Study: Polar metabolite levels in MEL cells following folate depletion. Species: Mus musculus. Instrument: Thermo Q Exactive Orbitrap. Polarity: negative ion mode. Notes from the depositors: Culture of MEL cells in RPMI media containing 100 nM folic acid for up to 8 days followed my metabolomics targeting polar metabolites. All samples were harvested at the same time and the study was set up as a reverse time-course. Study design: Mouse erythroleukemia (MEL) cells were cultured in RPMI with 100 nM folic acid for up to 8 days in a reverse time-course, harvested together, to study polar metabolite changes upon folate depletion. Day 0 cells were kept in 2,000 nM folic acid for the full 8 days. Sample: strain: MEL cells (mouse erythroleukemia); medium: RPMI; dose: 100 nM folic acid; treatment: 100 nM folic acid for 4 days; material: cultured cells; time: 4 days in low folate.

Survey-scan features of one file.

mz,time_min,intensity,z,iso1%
206.083,2.60,5.7e4,-,-
370.871,2.60,4.6e4,-,-
241.073,2.60,4.1e4,-,-
229.998,2.60,3.3e4,-,-
281.177,2.60,2.8e4,-,-
103.040,2.60,2.5e4,-,-
92.022,2.63,2.1e5,-,-
232.925,2.63,1.7e5,-,-
74.991,2.63,1.6e5,-,-
93.002,2.63,4.9e4,-,-
227.166,2.63,2.8e4,-,-
184.098,2.63,2.5e4,-,-
131.072,2.65,1.5e5,-,-
187.062,2.65,7.7e4,-,-
247.065,2.65,5.2e4,-,-
125.900,2.65,4.0e4,-,-
202.055,2.65,3.8e4,-,-
355.066,2.65,3.6e4,-,-
279.125,2.65,3.1e4,-,-
149.082,2.68,4.6e4,-,-
136.052,2.68,3.1e4,-,-
172.098,2.70,4.4e4,-,-
251.130,2.70,2.7e4,-,-
454.319,2.73,7.3e4,-,-
185.112,2.73,2.8e4,-,-
97.041,2.73,2.6e4,-,-
275.168,2.73,2.5e4,-,-
371.061,2.75,3.5e5,1,24
204.052,2.75,7.7e4,-,-
181.992,2.75,4.2e4,-,-
159.030,2.75,4.0e4,-,-
128.072,2.75,3.2e4,-,-
482.256,2.75,3.0e4,-,-
134.048,2.78,4.6e5,1,6
160.044,2.78,8.1e4,-,-
154.038,2.78,2.9e4,-,-
296.083,2.80,5.9e4,-,-
289.094,2.80,5.2e4,-,-
181.088,2.80,2.6e4,-,-
72.009,2.82,1.0e5,-,-
